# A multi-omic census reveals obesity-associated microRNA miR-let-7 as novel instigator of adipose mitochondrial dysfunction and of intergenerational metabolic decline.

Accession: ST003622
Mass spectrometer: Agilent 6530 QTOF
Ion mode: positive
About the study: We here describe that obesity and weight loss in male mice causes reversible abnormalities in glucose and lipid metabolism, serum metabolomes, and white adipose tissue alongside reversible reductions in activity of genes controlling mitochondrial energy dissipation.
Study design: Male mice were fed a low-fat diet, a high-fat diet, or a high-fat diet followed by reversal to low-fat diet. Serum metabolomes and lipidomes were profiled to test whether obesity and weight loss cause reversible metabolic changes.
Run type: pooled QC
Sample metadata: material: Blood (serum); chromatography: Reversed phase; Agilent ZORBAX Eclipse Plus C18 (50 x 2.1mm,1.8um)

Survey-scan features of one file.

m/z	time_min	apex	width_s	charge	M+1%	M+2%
109.946	9.82	1.7e3	6	-	-	-
178.989	9.82	1.2e3	6	-	-	-
42.035	9.82	1.1e3	4	-	-	-
108.962	9.83	2.8e3	11	-	-	-
247.943	9.83	1.4e3	3	-	-	-
328.917	9.84	9.2e2	5	-	-	-
186.975	9.84	2.2e3	5	-	-	-
149.952	9.84	1.1e3	5	-	-	-
200.993	9.85	9.5e2	3	-	-	-
117.935	9.85	7.4e2	3	-	-	-
304.890	9.86	1.1e3	8	-	-	-
285.900	9.87	7.3e2	5	-	-	-
147.979	9.87	7.1e2	6	-	-	-
230.892	9.88	9.9e2	7	-	-	-
150.987	9.88	8.1e2	6	-	-	-
247.945	9.89	1.3e3	4	-	-	-
179.992	9.89	7.2e2	7	-	-	-
91.008	9.89	7.1e2	5	-	-	-
110.018	9.90	1.3e3	4	-	-	-
147.974	9.90	6.8e2	6	-	-	-
100.932	9.90	8.5e2	2	-	-	-
98.969	9.91	7.8e2	3	-	-	-
100.155	9.92	7.5e2	6	-	-	-
246.866	9.95	9.1e2	4	-	-	-
181.994	9.96	7.1e2	2	-	-	-
236.938	9.99	8.2e2	2	-	-	-
